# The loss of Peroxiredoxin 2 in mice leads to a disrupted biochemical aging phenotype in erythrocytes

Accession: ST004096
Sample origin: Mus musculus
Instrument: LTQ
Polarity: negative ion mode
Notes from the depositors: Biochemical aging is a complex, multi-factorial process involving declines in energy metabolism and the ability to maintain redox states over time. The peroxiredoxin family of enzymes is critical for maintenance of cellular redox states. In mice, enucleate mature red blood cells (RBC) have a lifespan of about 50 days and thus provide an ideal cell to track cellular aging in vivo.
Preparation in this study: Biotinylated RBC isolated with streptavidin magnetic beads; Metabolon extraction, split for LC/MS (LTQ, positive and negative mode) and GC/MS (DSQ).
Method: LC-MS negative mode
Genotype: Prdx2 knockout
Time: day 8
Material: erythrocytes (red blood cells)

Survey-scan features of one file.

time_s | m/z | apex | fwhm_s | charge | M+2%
39 | 459.7 | 2.1e4 | 2 | - | -
39 | 193.1 | 2.0e4 | 3 | - | -
39 | 512.9 | 1.9e4 | 5 | - | -
39 | 460.6 | 1.7e4 | 5 | - | -
39 | 182.0 | 1.5e4 | 3 | - | -
40 | 99.2 | 1.9e5 | 3 | - | -
40 | 197.8 | 4.7e4 | 2 | - | -
40 | 159.0 | 3.0e4 | 4 | - | -
40 | 199.1 | 1.8e4 | 3 | - | -
40 | 119.0 | 1.2e5 | 1 | - | -
40 | 633.2 | 5.9e4 | 2 | 1 | -
40 | 203.0 | 4.5e4 | 2 | - | -
40 | 214.8 | 3.1e4 | 3 | - | -
40 | 396.3 | 2.5e4 | 5 | - | -
40 | 252.6 | 2.4e4 | 2 | - | -
40 | 635.2 | 2.3e4 | 5 | - | -
40 | 127.1 | 2.1e4 | 3 | - | -
40 | 177.0 | 1.9e4 | 1 | - | -
40 | 200.9 | 1.8e4 | 2 | - | -
40 | 109.1 | 1.8e4 | 2 | - | -
40 | 216.9 | 1.7e4 | 1 | - | -
40 | 649.0 | 1.6e4 | 4 | - | -
40 | 221.0 | 1.4e4 | 4 | - | -
40 | 205.0 | 1.3e4 | 2 | - | -
41 | 305.2 | 1.6e5 | 2 | - | -
41 | 125.1 | 5.3e4 | 3 | - | -
41 | 212.9 | 4.0e4 | 3 | - | -
41 | 412.5 | 3.4e4 | 2 | 1 | -
41 | 534.7 | 3.0e4 | 2 | - | -
41 | 571.7 | 2.9e4 | 2 | - | -
41 | 655.2 | 2.7e4 | 2 | - | -
41 | 540.5 | 2.6e4 | 5 | 1 | -
41 | 528.0 | 2.5e4 | 2 | 1 | -
41 | 619.4 | 2.4e4 | 5 | - | -
41 | 656.3 | 2.4e4 | 4 | - | -
41 | 324.6 | 2.2e4 | 1 | - | -
41 | 137.1 | 2.2e4 | 2 | - | -
41 | 600.1 | 2.1e4 | 3 | - | -
41 | 234.8 | 2.0e4 | 1 | - | -
41 | 400.6 | 1.9e4 | 2 | - | -
41 | 418.7 | 1.9e4 | 2 | - | -
41 | 440.6 | 1.8e4 | 3 | - | -
41 | 621.6 | 1.6e4 | 5 | - | -
41 | 614.3 | 1.6e4 | 3 | - | -
41 | 603.2 | 1.5e4 | 3 | - | -
41 | 776.3 | 1.4e4 | 3 | - | -
41 | 600.8 | 1.4e4 | 3 | - | -
41 | 308.8 | 1.3e4 | 4 | - | -
41 | 392.9 | 1.3e4 | 5 | - | -
41 | 498.7 | 1.3e4 | 5 | - | -
41 | 711.8 | 1.3e4 | 5 | - | -
41 | 414.6 | 1.3e4 | 2 | - | -
41 | 330.7 | 1.3e4 | 4 | - | -
41 | 145.0 | 5.3e5 | 4 | - | -
41 | 161.0 | 3.2e5 | 5 | 1 | 10
41 | 244.8 | 2.6e5 | 2 | - | -
41 | 228.8 | 1.9e5 | 3 | - | -
41 | 350.6 | 9.9e4 | 2 | 1 | -
41 | 344.7 | 9.0e4 | 2 | 1 | -
41 | 328.6 | 9.0e4 | 2 | - | -
41 | 366.6 | 8.4e4 | 2 | - | -
41 | 260.8 | 7.6e4 | 4 | - | -
41 | 266.7 | 7.3e4 | 2 | - | -
41 | 135.1 | 7.0e4 | 5 | - | -
41 | 450.4 | 5.7e4 | 2 | 1 | -
41 | 250.8 | 5.5e4 | 3 | - | -
41 | 466.5 | 4.8e4 | 2 | 1 | -
41 | 388.6 | 4.3e4 | 2 | - | -
41 | 428.5 | 4.3e4 | 3 | - | -
41 | 434.6 | 4.1e4 | 2 | - | -
41 | 472.6 | 3.9e4 | 3 | - | -
41 | 129.1 | 3.7e4 | 4 | - | -
41 | 382.6 | 3.7e4 | 2 | - | -
41 | 334.6 | 3.6e4 | 2 | - | -
41 | 533.9 | 3.5e4 | 2 | - | -
41 | 346.9 | 3.1e4 | 2 | - | -
41 | 488.6 | 2.9e4 | 2 | - | -
41 | 442.6 | 2.8e4 | 2 | - | -
41 | 282.8 | 2.7e4 | 4 | - | -
41 | 404.6 | 2.7e4 | 2 | 1 | -
41 | 482.4 | 2.6e4 | 2 | - | -
41 | 650.2 | 2.6e4 | 3 | 1 | -
41 | 312.7 | 2.6e4 | 3 | - | -
41 | 490.7 | 2.5e4 | 2 | - | -
41 | 368.6 | 2.4e4 | 4 | - | -
41 | 518.5 | 2.4e4 | 5 | - | -
41 | 384.7 | 2.4e4 | 3 | - | -
41 | 519.6 | 2.3e4 | 3 | - | -
41 | 449.8 | 2.3e4 | 3 | - | -
41 | 558.5 | 2.3e4 | 2 | - | -
41 | 572.5 | 2.3e4 | 3 | 1 | -
41 | 272.9 | 2.2e4 | 2 | - | -
41 | 504.5 | 2.1e4 | 2 | - | -
41 | 426.5 | 2.1e4 | 2 | - | -
41 | 552.3 | 2.1e4 | 4 | - | -
41 | 508.5 | 2.0e4 | 2 | - | -
41 | 452.5 | 2.0e4 | 1 | - | -
41 | 710.3 | 2.0e4 | 3 | - | -
41 | 468.6 | 1.9e4 | 5 | - | -
41 | 557.7 | 1.9e4 | 5 | - | -
